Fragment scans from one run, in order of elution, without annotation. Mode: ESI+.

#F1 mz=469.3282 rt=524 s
149.131 6
184.073 10
187.075 6
189.016 12
203.069 10
206.156 8
221.151 8
227.133 6
329.167 26
330.174 7
466.367 7
466.528 7
467.376 13
469.327 100

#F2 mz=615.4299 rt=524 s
135.083 40
149.140 12
191.143 19
221.116 23
229.119 10
299.199 37
300.205 10
357.201 14
417.295 13
595.435 18
612.404 14
612.452 17
613.443 100
613.570 11

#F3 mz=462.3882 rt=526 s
155.069 3
179.112 6
196.134 12
197.139 3
218.155 3
219.110 3
219.164 3
238.144 6
459.349 6
459.412 5
460.332 5
460.365 5
460.403 4
462.391 100

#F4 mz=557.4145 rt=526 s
135.086 5
137.083 4
145.098 4
148.121 4
171.118 4
175.122 5
191.144 8
498.279 8
554.394 6
554.456 4
555.366 4
555.408 9
555.446 7
557.415 100

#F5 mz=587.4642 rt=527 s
109.070 12
109.105 16
135.085 39
165.129 52
179.142 13
191.115 15
191.144 100
207.140 21
219.140 15
221.155 13
257.191 34
281.189 13
299.199 60
300.199 15

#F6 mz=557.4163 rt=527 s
107.081 8
119.085 7
131.091 8
145.109 14
155.088 8
185.142 8
191.147 11
485.359 10
497.278 7
498.277 16
499.291 11
541.478 10
555.401 18
557.420 100

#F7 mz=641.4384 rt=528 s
109.105 9
189.084 12
221.115 29
230.127 10
276.193 9
357.205 26
357.257 9
358.202 14
387.213 11
443.307 24
444.326 10
445.336 11
638.444 31
639.449 100

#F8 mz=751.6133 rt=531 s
137.047 1
351.258 1
365.276 1
383.264 7
384.273 2
469.330 1
718.618 1
748.525 1
748.609 1
748.656 1
749.457 1
749.516 1
749.604 2
751.611 100

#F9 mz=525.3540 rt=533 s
129.053 4
241.138 3
243.095 2
256.103 2
268.169 2
285.156 2
286.186 2
298.355 2
403.309 3
522.465 2
522.595 41
523.435 36
523.596 35
525.353 100

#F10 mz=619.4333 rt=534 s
176.082 2
236.239 2
393.968 3
413.976 3
415.973 3
455.987 3
468.356 10
469.358 3
475.987 4
477.989 6
540.000 15
558.016 6
617.443 5
619.432 100

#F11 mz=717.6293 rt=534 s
147.119 1
349.281 9
350.293 2
351.255 1
369.357 1
688.578 1
714.459 1
714.516 2
714.636 2
715.433 1
715.489 2
715.554 3
715.608 4
717.627 100

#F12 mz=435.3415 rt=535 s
105.066 3
126.006 5
126.040 11
140.084 3
146.114 3
163.126 7
172.166 3
191.110 11
192.127 5
209.123 4
222.147 4
406.318 8
433.335 8
435.340 100

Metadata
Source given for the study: animalia
Instrument: maXis
Preparation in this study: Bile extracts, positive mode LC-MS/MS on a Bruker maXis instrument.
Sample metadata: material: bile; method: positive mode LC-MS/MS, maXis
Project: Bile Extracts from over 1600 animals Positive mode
